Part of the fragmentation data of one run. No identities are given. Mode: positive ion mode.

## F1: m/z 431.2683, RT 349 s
116.8991:150 134.0045:73 157.8223:94 173.0194:52 174.1398:34 174.9171:999 243.8649:25 301.2521:54 311.3258:150 325.2712:24 341.0276:76 341.9616:65 342.9287:519 373.1016:251 413.2275:54

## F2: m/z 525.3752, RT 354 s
183.9731:216 185.0262:49 312.1320:43 457.2085:170 507.3089:999 508.4322:78

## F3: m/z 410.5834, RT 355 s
180.1818:41 224.0408:100 303.0909:38 326.1818:37 327.3636:37 328.0922:138 336.2727:46 342.0939:256 350.0000:40 355.2679:152 364.0119:177 365.1348:85 366.6745:85 369.0976:598 391.7273:38 392.2670:999 393.2342:755 393.8194:157

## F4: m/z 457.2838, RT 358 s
114.9737:50 131.9985:39 155.9636:34 172.9340:326 175.0187:25 327.3004:34 341.1024:399 389.2263:46 398.0744:20 399.0602:999 399.6540:22 401.2975:207

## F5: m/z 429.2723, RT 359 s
114.9747:59 131.9668:47 155.9718:48 172.9538:372 340.9873:999 358.7562:84 371.2690:120 411.3534:34 412.3311:20

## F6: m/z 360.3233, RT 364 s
165.0909:39 175.9091:38 190.1818:38 201.2289:156 242.0909:48 243.2727:43 292.1818:49 293.0480:99 297.1370:131 314.0437:127 315.6820:90 323.8609:103 331.2169:130 342.0685:999 343.3691:190

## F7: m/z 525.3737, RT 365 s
184.0206:139 185.0130:58 312.1383:61 327.3173:30 341.3532:29 457.1789:292 465.1852:33 481.5073:23 507.3101:999 508.3517:98

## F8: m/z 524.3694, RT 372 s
184.0789:250 505.7032:32 506.2913:999 507.4074:143

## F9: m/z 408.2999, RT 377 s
99.9091:55 133.0909:61 198.9526:128 206.9091:68 240.1341:127 241.0000:53 264.2727:73 273.0000:64 288.9487:125 294.9017:320 323.2307:187 340.0258:497 347.2727:84 348.1693:344 348.8182:54 350.0977:262 361.0471:157 363.3320:999 381.8182:88 390.3102:951

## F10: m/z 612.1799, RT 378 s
281.1388:24 284.2279:25 355.0578:300 356.1386:292 357.0686:593 371.1255:39 372.9643:24 415.9791:44 503.3224:21 551.0953:57 578.8217:59 593.4646:39 594.3834:208 595.2405:999 602.4984:21

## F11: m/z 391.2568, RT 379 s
112.9515:347 149.0522:999 167.0526:397 195.1552:206 231.0909:21 237.0454:47 260.7758:280 279.0019:702 305.9189:82 307.0332:133 314.3135:53 317.3636:24 322.9664:146 331.3751:99 333.0000:20 335.1263:62 341.3595:122 345.0495:53 349.1818:23 373.2032:223 374.4546:20

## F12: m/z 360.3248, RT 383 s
105.9477:54 118.1397:63 146.0032:92 165.0909:28 165.9595:51 226.1808:79 235.0457:50 254.1559:146 272.2727:25 292.8166:92 299.9602:66 300.9250:127 301.9656:50 316.0349:173 319.0000:25 342.0635:999

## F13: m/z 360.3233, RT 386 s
131.8607:118 178.0000:44 234.8576:112 247.1818:51 272.1445:111 274.8859:149 279.8516:119 292.8616:222 300.1662:266 300.9214:177 301.9544:85 303.2261:108 305.2727:61 314.1316:97 316.0000:43 319.0461:99 342.1259:999 343.2098:340

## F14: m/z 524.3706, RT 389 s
184.0220:256 479.1266:43 506.3256:999 507.3723:176

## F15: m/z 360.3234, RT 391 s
128.9091:51 240.1818:38 243.8182:40 283.2727:40 292.0838:165 292.9809:306 301.7779:90 307.0567:101 315.8156:222 319.2281:124 324.6732:91 325.7729:136 342.1638:999 342.7273:67

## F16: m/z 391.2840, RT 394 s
113.0558:97 149.0520:999 150.9578:28 163.1872:60 166.9359:105 177.0895:32 195.1870:84 271.2336:29 278.7298:62 279.2367:134 306.1255:25 322.8992:36 329.4000:25 331.0459:24 341.2638:45 350.1331:35 373.2196:221

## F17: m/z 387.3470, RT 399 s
104.9472:113 149.0909:22 165.0466:92 216.9951:97 247.0909:22 257.1345:48 258.1714:260 270.0414:57 285.0000:21 309.0376:66 319.0138:178 327.0909:21 329.2273:99 334.9671:56 340.8182:26 344.7688:58 346.2245:43 351.2727:25 356.2180:64 358.9997:138 369.1392:999 369.9931:111

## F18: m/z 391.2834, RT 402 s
113.0208:247 133.1582:121 144.9512:38 148.9581:999 161.0523:27 167.0377:192 177.1339:31 195.0941:49 247.1391:24 264.8572:28 279.0160:510 285.3518:57 305.7622:33 308.7758:24 317.3186:22 323.0723:186 331.3214:108 333.0456:36 347.1080:65 348.8675:31 349.7728:54 373.0255:234

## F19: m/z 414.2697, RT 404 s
129.9567:35 172.0451:35 189.0487:44 190.0461:47 200.9567:43 206.2373:49 227.1367:40 231.0000:21 268.3231:38 285.3133:58 301.1385:249 302.0117:930 306.8290:201 327.0008:999 327.8182:28 329.0448:36 346.0468:55 352.4062:57 355.3636:25 368.1390:36 372.4475:73 396.4506:907 397.4745:109

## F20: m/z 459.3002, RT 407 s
116.9684:131 133.9070:133 157.9551:107 173.0169:47 173.9934:33 174.9505:999 329.3167:101 391.0564:70 400.3099:38 401.1807:396 403.2691:30 422.7986:27 441.4114:40

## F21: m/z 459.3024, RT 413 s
116.8599:115 133.8591:129 157.9749:143 173.0879:53 174.0793:39 174.9196:999 329.2639:49 373.9103:27 391.0008:82 398.9860:43 401.1710:417 403.1628:28

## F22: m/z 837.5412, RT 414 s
341.2181:68 342.2727:29 448.0000:28 527.0909:26 552.8703:86 646.2728:34 651.5447:134 652.5247:999 696.2728:26 719.0000:25 733.0000:25 769.1359:95 777.5842:151 778.5574:105 793.5880:75 803.0909:37 809.1818:38 809.8680:63 818.9095:109 819.7273:29

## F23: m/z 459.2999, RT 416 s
116.9368:118 133.9796:108 157.8740:116 173.0798:67 174.0963:45 174.9380:999 329.2955:53 391.0631:62 401.2561:367 441.3170:20

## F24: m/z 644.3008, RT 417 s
184.0909:37 267.3279:90 343.2197:100 376.1818:39 388.2727:55 415.3636:41 431.1824:284 444.9672:106 459.1316:141 468.8610:98 514.9091:48 526.2855:132 561.2728:35 575.9069:200 584.1818:39 599.1323:181 609.2737:152 625.4139:83 626.3225:659 627.2447:999 634.9533:99

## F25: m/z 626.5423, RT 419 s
185.0000:80 200.0000:83 331.3246:199 340.2319:193 412.8647:217 446.0789:750 448.9091:88 458.4976:163 464.4731:543 528.6364:98 541.1339:402 547.0909:80 558.1630:999 559.1827:262 568.4102:176 580.2242:178 581.1370:494 581.9532:169 590.5959:244 592.4977:179 607.3636:87 608.4393:749 609.1818:84 617.1862:537

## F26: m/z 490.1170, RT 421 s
132.8610:55 245.0000:31 274.8182:27 276.9091:29 319.2727:22 327.6833:73 328.2236:53 360.4070:55 377.2584:150 401.0062:152 401.9511:400 404.9091:28 415.9091:28 429.8618:62 431.3636:26 432.4546:23 433.2610:535 434.3150:172 445.4546:27 460.9319:153 462.0415:48 471.2727:23 472.0914:999 473.0949:291

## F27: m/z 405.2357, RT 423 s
143.0909:41 177.0082:140 194.9564:88 202.2272:113 203.0401:89 239.2284:123 271.2727:47 275.0917:174 303.0461:93 304.1360:112 319.9400:442 320.9836:236 336.9569:227 345.1082:277 349.2343:87 358.4023:95 359.1158:450 376.2727:44 387.1676:999 388.4124:109 396.2347:107

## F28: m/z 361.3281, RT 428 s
131.0443:27 189.1365:48 201.0504:34 249.1899:85 255.1391:51 275.8690:30 292.9634:107 294.1451:32 303.0886:45 305.2001:999 343.1041:587 345.2279:37

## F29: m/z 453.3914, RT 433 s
109.1392:388 123.1359:88 179.1852:126 183.0993:447 197.0777:999 210.1349:84 239.7795:67 316.9314:231 362.9091:28 363.8182:32 368.6827:60 384.9844:252 393.3897:253 394.8681:92 397.0369:92 407.0633:641 408.2823:121 408.8640:92 410.4546:29 411.3623:97 412.0909:32 434.8182:32 435.3927:492 436.2166:260

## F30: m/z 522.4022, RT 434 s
227.0000:58 257.0471:90 283.1052:222 285.2389:130 297.1436:96 323.3636:45 329.4063:121 335.8182:40 368.3636:43 402.0909:40 415.0000:43 437.1358:123 453.7783:447 486.0000:40 486.7670:138 492.2195:147 503.8873:320 504.4573:999 506.0048:165

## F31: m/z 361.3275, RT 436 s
188.9482:42 202.9657:36 249.1822:181 250.0339:35 269.2388:41 277.3408:86 279.0471:32 292.8857:244 302.7723:31 305.0603:999 315.3304:141 321.1392:59 325.2202:33 333.3231:168 343.1587:396

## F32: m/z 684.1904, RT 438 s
220.9059:22 267.0447:25 312.3040:37 340.9740:299 355.1202:191 428.9278:999 492.2339:21 502.9599:24 577.2244:21 596.4068:78 605.8143:24 665.2573:62 665.8978:42 667.3533:464

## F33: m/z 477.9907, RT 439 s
193.1818:62 245.2727:58 268.2655:245 285.3177:100 337.0574:122 357.0410:135 371.2727:45 373.9547:111 392.7782:131 408.9091:59 410.1423:117 414.4016:107 417.1275:169 418.1709:302 420.0000:46 420.8655:149 425.1151:417 432.0909:45 434.2566:349 435.1402:122 436.4091:125 438.9579:108 441.0459:95 445.5458:171 459.4398:558 460.4506:999

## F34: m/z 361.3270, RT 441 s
133.0558:45 156.9501:34 174.9994:62 200.9552:57 245.2731:62 255.2727:23 276.9934:65 292.8276:448 300.9497:48 302.9233:123 305.0469:999 315.7658:51 317.7744:31 342.7244:152 343.2954:105 345.0111:205

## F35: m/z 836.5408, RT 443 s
651.4861:999 695.4948:124 709.8585:32 738.4058:20 747.4207:25 749.6245:52 777.0672:100

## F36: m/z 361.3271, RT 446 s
133.0000:47 134.9626:99 149.1818:41 199.0909:48 217.0431:131 274.0909:45 287.0909:38 292.9812:629 303.0909:38 305.1201:861 314.9427:384 317.8598:132 322.9617:97 325.2282:141 343.1714:999 344.0994:259 345.0909:43

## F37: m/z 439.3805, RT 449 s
109.0094:345 177.1818:34 183.1453:999 205.2256:61 226.1599:70 239.1957:181 302.9237:459 327.1361:106 337.4106:59 354.0497:116 366.2727:29 369.2370:96 370.9976:404 373.3228:65 379.4546:34 383.2866:412 395.0467:105 407.9507:82 416.1350:57 420.8195:132 421.4011:380 422.3418:365 423.1419:67 430.3636:32

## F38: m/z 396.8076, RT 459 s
105.0000:53 142.0909:54 151.0406:134 162.9091:51 167.9881:323 169.1818:60 203.1873:179 210.9553:143 215.1542:219 236.0449:160 270.8182:53 275.7738:109 278.9536:151 295.1818:60 298.3636:55 311.8585:141 322.2329:124 329.0879:641 331.2093:310 336.2312:135 338.2727:69 338.8687:105 340.1727:197 350.9091:55 354.2243:140 369.4054:143 378.3125:999 379.2389:834

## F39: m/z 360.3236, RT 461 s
176.0518:140 187.2249:114 243.1764:235 254.0816:231 260.0909:61 268.1801:238 271.9091:52 275.0579:313 288.9600:137 291.8182:56 293.0886:204 313.7163:276 316.0396:234 318.0544:133 340.0000:74 342.1665:999 343.2748:359

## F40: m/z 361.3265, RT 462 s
151.0554:114 173.1330:85 193.1311:93 203.2365:99 216.8182:39 221.2221:93 235.0909:44 258.2727:54 268.8598:88 273.1409:89 277.0921:146 292.8454:563 303.1258:115 305.0996:90 314.9663:338 315.7755:84 316.9971:193 342.8022:445 343.3481:999 344.2224:166 352.8627:92

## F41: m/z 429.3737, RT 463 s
149.1311:26 163.1161:89 165.0042:431 173.0814:41 175.0786:33 177.1762:20 191.0898:32 205.1372:100 219.1327:42 303.2503:22 310.3073:21 340.9519:999 342.0678:57 359.3185:29 401.3664:79 411.2159:102

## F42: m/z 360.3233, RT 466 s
123.0000:54 134.0000:41 217.0000:55 242.0858:229 254.2299:96 262.2242:97 268.0909:44 271.3201:112 275.1818:47 291.9606:304 292.9529:193 299.9934:212 314.0103:264 342.1335:999

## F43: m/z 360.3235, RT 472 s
133.0844:260 164.9999:183 216.8182:53 271.9955:227 292.9139:474 301.1821:183 302.7273:60 315.8123:309 336.6775:124 341.0909:61 342.0937:999 343.0349:277 345.0909:62

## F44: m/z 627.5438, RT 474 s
171.1889:29 200.0871:26 263.9141:34 265.3018:183 269.3229:85 337.4085:23 339.3619:57 341.2369:999 343.3256:24 395.3166:21 447.3897:180 449.4982:41 555.9462:21 558.9521:40 566.7743:25 585.0438:26 591.6287:66 609.4161:36

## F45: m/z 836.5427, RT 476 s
311.2206:23 651.4210:999 695.5233:138 749.2115:68 776.7645:60 790.0899:31 791.4221:22 818.4997:105

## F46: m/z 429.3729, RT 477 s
137.0349:21 163.0883:90 164.9999:558 173.0605:29 175.0988:35 177.1645:39 179.0121:27 191.1183:42 200.9572:43 205.0479:140 219.1109:59 233.1480:23 261.1738:24 303.1153:30 340.9505:999 342.0458:24 358.8183:86 401.3530:116 411.2045:120

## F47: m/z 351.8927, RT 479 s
94.9890:94 164.9588:182 205.2263:58 225.2727:25 236.1362:223 238.0432:51 240.0369:57 269.0978:131 281.8182:23 283.9546:54 292.0955:96 296.1320:90 306.7747:74 307.8237:120 315.2289:60 323.3636:32 324.2390:219 333.0567:504 334.0414:530 335.3173:999

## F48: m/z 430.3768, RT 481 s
121.0523:63 136.0862:20 152.0840:34 163.1407:52 164.0261:328 165.0110:911 166.1220:230 175.1286:26 177.0582:29 178.1462:33 187.1506:28 190.1586:34 205.0832:488 205.9988:39 219.0517:29 220.1872:26 311.3651:332 340.9500:279 341.9385:999 343.0241:68 360.8289:22 387.2412:91 402.3587:84 411.8202:38 412.3957:123 413.3506:47

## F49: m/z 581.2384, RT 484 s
184.0489:81 233.1818:35 297.0909:37 338.1387:226 339.3116:129 342.8689:111 360.9091:42 405.9091:42 423.3636:36 424.4546:37 432.4546:38 444.8774:193 476.5455:34 495.9511:90 513.0258:344 523.0520:143 544.2713:172 562.0395:119 562.5416:999 563.5441:618 564.9078:203 571.9634:120

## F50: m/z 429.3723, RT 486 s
136.9738:27 149.1655:33 163.1109:107 165.0100:781 173.0308:29 175.0941:45 177.1350:45 179.1251:33 189.0835:32 191.1693:57 201.1420:25 205.0207:157 219.0150:57 233.1283:30 289.1924:31 317.1810:23 340.9669:999 341.9134:30 401.2487:112 411.2477:170

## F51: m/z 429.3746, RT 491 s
137.1230:47 149.0347:47 163.0861:150 165.0013:829 173.0257:55 175.1935:75 177.1169:51 179.0310:30 189.0653:34 191.1178:65 201.1423:33 205.0413:185 219.1743:86 233.1934:27 289.3028:24 303.1036:41 310.2761:25 317.2296:24 340.9547:999 342.1012:35 358.3502:34 359.1340:47 373.2182:21 383.2808:20 401.3617:132 411.3114:172

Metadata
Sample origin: Mus musculus
Instrument: LTQ-FT Thermo Scientific
Study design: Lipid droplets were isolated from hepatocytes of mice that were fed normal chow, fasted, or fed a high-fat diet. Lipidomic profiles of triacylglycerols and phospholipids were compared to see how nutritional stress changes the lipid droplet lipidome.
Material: hepatocyte lipid droplets
Treatment: fed high-fat diet
Method: TG positive mode LC-MS, LTQ ion trap
Genotype: wild type
Title: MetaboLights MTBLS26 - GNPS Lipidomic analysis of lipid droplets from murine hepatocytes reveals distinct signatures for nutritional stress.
